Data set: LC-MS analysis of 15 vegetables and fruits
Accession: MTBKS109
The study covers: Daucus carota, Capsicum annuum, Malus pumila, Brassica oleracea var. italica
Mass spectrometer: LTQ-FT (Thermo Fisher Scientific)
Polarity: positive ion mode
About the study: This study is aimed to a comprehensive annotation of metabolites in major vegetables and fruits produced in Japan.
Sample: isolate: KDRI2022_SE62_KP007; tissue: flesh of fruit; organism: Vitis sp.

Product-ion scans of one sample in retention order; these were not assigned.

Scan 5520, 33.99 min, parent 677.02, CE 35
215.07 87
235.21 41
271.98 30
321.68 76
359.14 17
440.19 34
441.40 25
472.32 81
489.20 26
513.51 56
526.18 62
527.06 31
529.03 62
538.40 55
539.26 32
551.86 77
561.37 42
562.51 79
588.20 32
656.91 20
658.28 100
659.45 57

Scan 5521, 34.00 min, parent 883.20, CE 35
274.94 28
287.19 18
305.30 33
407.25 35
409.23 27
413.01 39
425.18 37
431.02 15
437.24 40
449.04 30
550.95 64
557.35 17
574.88 21
577.09 92
579.26 37
589.50 13
593.11 100
595.05 22
599.79 12
697.09 24
713.18 23
715.23 38

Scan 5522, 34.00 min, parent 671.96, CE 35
205.21 35
312.36 44
329.29 69
406.18 65
408.37 62
413.37 27
465.23 60
467.97 42
477.23 45
504.52 60
525.38 34
526.42 35
540.19 29
545.10 31
546.84 24
573.20 100
611.37 99
615.59 53
629.54 49
631.88 35
653.35 41
654.21 49

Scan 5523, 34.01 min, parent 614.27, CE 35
241.09 18
260.15 10
309.66 19
313.13 9
341.41 52
397.47 17
413.14 27
414.47 10
434.07 20
436.11 20
452.32 60
512.34 53
520.56 92
526.98 7
537.09 100
560.36 18
569.43 11
577.80 19
596.04 50
597.37 20

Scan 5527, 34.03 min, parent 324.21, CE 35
212.06 4
268.15 100

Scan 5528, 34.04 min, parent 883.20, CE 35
275.10 34
287.12 24
300.76 20
305.14 17
407.06 72
411.31 16
413.23 24
418.29 16
425.04 65
427.17 23
551.03 45
575.16 31
577.03 100
579.07 38
592.99 93
593.75 24
595.04 38
659.44 22
697.09 17
713.09 70
715.44 23
731.05 59

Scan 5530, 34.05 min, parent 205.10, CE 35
188.10 7
189.00 100

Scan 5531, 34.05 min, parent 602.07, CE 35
369.94 7
398.03 75
473.05 100
584.18 6

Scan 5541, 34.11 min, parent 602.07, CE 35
370.07 4
397.98 78
473.03 100
584.24 5

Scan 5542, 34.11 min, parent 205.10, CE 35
188.18 7
189.01 100

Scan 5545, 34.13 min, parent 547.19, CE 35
187.50 4
188.13 38
205.06 100
366.97 3
378.99 3
385.10 4
397.01 8
414.98 18

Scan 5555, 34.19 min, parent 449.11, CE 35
287.07 100

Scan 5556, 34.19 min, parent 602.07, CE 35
370.08 6
398.01 82
473.02 100
584.11 6

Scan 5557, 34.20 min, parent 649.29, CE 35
187.97 26
205.08 100
316.06 5
340.30 3
479.11 6
487.26 5
529.12 3
533.97 6
589.27 5
603.02 5
631.21 15

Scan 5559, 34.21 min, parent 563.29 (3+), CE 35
401.27 100

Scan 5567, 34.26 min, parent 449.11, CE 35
287.09 100

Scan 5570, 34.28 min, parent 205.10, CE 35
188.00 100

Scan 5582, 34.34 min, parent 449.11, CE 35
287.07 100

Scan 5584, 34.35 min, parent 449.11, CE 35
287.10 49
288.07 100

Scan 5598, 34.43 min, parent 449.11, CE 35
287.09 83
288.09 100

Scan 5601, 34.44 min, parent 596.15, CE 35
308.23 4
311.99 4
329.06 88
432.10 4
449.16 17
458.13 100
467.06 18
521.19 12
578.14 7

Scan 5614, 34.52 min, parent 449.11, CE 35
287.08 66
288.08 100

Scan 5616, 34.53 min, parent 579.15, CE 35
247.06 22
248.08 21
249.22 10
270.96 9
272.11 11
288.95 28
290.10 12
291.11 52
292.12 35
293.04 17
301.02 11
302.16 22
303.20 14
409.29 30
410.26 64
411.15 55
412.18 17
427.24 58
428.11 100
429.13 76
562.19 10
563.15 13

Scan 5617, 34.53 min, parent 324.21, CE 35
212.07 3
268.11 100

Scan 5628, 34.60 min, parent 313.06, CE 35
147.05 4
151.00 7
162.93 14
164.96 4
182.00 17
182.96 5
283.23 3
294.36 4
295.26 4
296.97 100

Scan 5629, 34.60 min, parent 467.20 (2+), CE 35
157.01 11
182.11 5
185.06 21
308.01 4
319.45 10
330.19 13
375.26 40
376.76 17
377.51 5
409.90 20
423.30 38
424.08 91
435.18 5
444.97 14
449.23 14
458.44 67
568.26 14
587.37 8
604.16 7
734.44 6
749.27 100
750.32 28

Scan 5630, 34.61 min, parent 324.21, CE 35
212.09 3
268.14 100

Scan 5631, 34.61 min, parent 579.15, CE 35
247.01 16
248.07 14
260.24 7
289.08 9
290.10 16
291.03 41
292.10 37
293.17 9
301.15 13
302.17 10
303.15 8
304.15 8
409.22 26
410.15 46
411.14 33
412.24 12
413.26 5
427.05 31
428.09 100
429.21 33
454.21 6
562.30 5

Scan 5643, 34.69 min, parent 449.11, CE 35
287.07 100

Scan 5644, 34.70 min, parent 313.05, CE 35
149.92 6
151.02 19
163.06 60
169.03 7
182.05 16
183.14 6
223.15 8
241.21 3
248.94 4
253.20 5
267.02 11
282.68 4
285.30 6
294.07 16
295.12 30
297.06 100
307.38 8

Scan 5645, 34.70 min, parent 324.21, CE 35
268.11 100

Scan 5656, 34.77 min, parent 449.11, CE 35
287.08 100

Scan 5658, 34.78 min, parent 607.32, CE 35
217.19 6
349.35 3
350.28 7
367.34 4
385.37 25
392.24 4
410.34 3
427.30 6
445.35 100
487.34 46
511.46 7
512.37 9
517.42 10
553.25 4
554.34 7
571.36 46
572.40 8
589.39 93
590.45 5

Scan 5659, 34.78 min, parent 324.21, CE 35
212.13 3
268.18 100

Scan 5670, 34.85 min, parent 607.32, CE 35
217.16 6
349.54 4
350.38 7
367.19 4
374.30 3
383.28 3
385.37 30
392.35 4
427.38 7
445.36 70
487.45 50
511.33 7
512.41 10
517.43 13
553.39 4
554.40 6
571.37 48
572.44 8
589.37 100

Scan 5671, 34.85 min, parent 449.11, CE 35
287.08 100

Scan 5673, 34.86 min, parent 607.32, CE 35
217.16 11
350.30 9
385.39 36
386.41 26
392.48 7
427.48 5
428.38 11
445.36 48
446.38 42
487.40 49
488.41 33
495.36 5
512.39 8
513.30 7
517.33 6
518.35 7
554.42 7
571.29 37
572.42 56
573.31 8
589.46 81
590.44 100

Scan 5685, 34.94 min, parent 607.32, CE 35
217.12 9
307.21 3
331.19 3
349.40 3
350.37 8
367.37 3
374.20 4
385.35 29
392.30 6
427.40 7
445.33 59
487.37 62
511.31 9
512.36 7
517.47 4
536.32 5
547.38 3
553.39 4
554.39 10
571.40 65
572.28 13
589.34 100

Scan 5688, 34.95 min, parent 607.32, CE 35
217.30 5
350.24 5
351.33 7
375.35 5
385.26 30
386.36 15
392.24 6
410.31 8
445.36 32
446.32 39
487.34 40
488.33 38
494.42 4
512.30 12
513.39 7
547.42 5
554.36 11
571.35 26
572.39 48
573.50 6
589.49 43
590.39 100

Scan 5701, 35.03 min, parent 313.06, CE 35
151.02 21
163.01 100
169.04 15
217.24 5
229.07 7
235.10 11
239.06 5
240.35 4
243.26 8
267.22 19
269.18 4
271.25 10
276.95 8
294.19 35
295.08 56
296.16 7
296.98 22
297.63 9
301.27 6
303.18 8
304.13 10
307.10 25

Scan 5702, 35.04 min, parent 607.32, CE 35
385.29 8
386.23 6
428.44 3
445.35 73
446.44 100
470.38 3
487.37 12
488.47 19
512.30 4
547.34 5
548.39 6
554.28 4
571.33 10
572.43 26
589.44 20
590.43 45

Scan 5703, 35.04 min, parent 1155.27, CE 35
421.05 7
436.90 30
575.40 13
576.99 79
583.06 11
697.25 18
699.01 67
876.71 14
985.29 24
1002.83 34
1011.12 32
1035.37 24
1059.90 19
1085.86 60
1100.35 28
1105.43 56
1110.77 17
1111.61 19
1114.25 17
1136.85 100

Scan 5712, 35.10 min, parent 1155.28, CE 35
411.10 37
439.00 31
555.44 31
557.86 14
577.12 100
578.11 20
677.22 38
679.25 35
736.84 34
740.79 47
815.20 25
822.36 56
867.05 58
967.49 28
984.23 24
985.31 14
990.25 26
991.37 31
1001.58 54
1003.31 27
1105.39 65
1111.34 20

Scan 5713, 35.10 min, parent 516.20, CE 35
275.21 5
292.18 15
310.26 16
354.19 9
387.22 12
443.25 55
455.39 11
472.33 100

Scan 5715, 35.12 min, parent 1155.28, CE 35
339.32 22
409.20 23
425.28 55
530.32 20
559.21 36
576.76 84
578.21 32
579.20 33
580.07 36
681.24 30
699.57 24
833.40 18
843.96 33
865.23 30
867.07 100
867.73 36
877.13 26
933.89 29
1011.09 38
1020.19 26
1060.17 19
1137.09 30

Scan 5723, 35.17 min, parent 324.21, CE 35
212.08 3
268.17 100

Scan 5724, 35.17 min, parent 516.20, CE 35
275.18 4
292.19 19
310.15 24
354.14 11
387.21 11
443.29 52
455.22 15
472.26 100

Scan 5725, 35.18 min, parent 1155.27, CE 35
419.27 25
425.23 45
575.17 36
576.73 52
579.13 62
706.22 9
777.81 11
859.48 100
867.07 28
877.23 21
971.29 41
1001.94 79
1078.92 92
1081.24 32
1111.10 23
1153.12 21

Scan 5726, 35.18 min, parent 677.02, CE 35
261.11 43
285.09 20
286.95 21
334.21 35
337.05 36
362.33 35
380.05 32
387.05 21
412.36 24
463.44 24
464.22 26
465.30 38
478.61 25
507.34 53
515.42 26
521.98 28
524.63 32
612.88 100
643.15 50
658.85 19
659.53 24
677.09 85

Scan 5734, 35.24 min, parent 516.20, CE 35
275.06 6
292.15 14
310.24 22
354.12 7
387.19 8
443.24 48
455.24 16
472.31 100

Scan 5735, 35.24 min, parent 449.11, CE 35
287.08 100

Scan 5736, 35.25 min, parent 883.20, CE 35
338.94 9
415.26 10
421.30 8
423.13 22
441.24 27
449.11 9
453.10 22
551.21 8
570.08 10
575.25 40
579.15 14
593.10 100
595.16 77
605.14 23
697.23 8
713.34 8
730.31 9
732.64 10
754.22 10
757.35 8
837.99 22
865.11 31

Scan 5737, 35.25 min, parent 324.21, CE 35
212.08 4
268.16 100

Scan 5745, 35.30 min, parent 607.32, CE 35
445.35 100
547.38 6
571.33 4
589.48 12

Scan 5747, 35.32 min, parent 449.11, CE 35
287.05 100

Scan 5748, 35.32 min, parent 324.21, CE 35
212.11 4
268.16 100

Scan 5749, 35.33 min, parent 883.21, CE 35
247.14 19
317.11 22
407.09 30
423.28 42
441.22 26
449.26 28
551.21 28
574.90 55
576.86 24
579.25 42
589.37 20
592.99 100
595.22 50
712.92 33
715.23 28
728.55 24
752.42 20
757.13 24
797.44 23
816.06 20
824.63 38
864.43 26

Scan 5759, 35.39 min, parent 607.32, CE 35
385.35 4
445.36 100
517.37 3
547.42 21
554.32 4
571.39 7
589.46 37

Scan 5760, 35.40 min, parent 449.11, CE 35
287.05 100

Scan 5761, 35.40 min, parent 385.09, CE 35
259.03 16
264.94 6
276.95 36
294.95 93
306.95 8
325.02 63
331.14 3
336.90 10
339.05 5
349.05 43
367.02 100

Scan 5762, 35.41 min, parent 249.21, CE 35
100.88 5
114.87 28
116.95 11
172.99 100
174.97 10
188.03 4
205.06 4
231.12 16

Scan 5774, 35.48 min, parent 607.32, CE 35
217.03 5
385.39 9
445.39 100
487.36 8
517.35 10
518.32 3
536.30 7
547.46 64
554.33 13
571.37 18
572.52 8
589.39 63

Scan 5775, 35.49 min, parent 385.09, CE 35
259.03 19
264.93 4
277.01 44
294.99 83
306.94 10
324.98 55
336.90 3
348.98 43
367.04 100
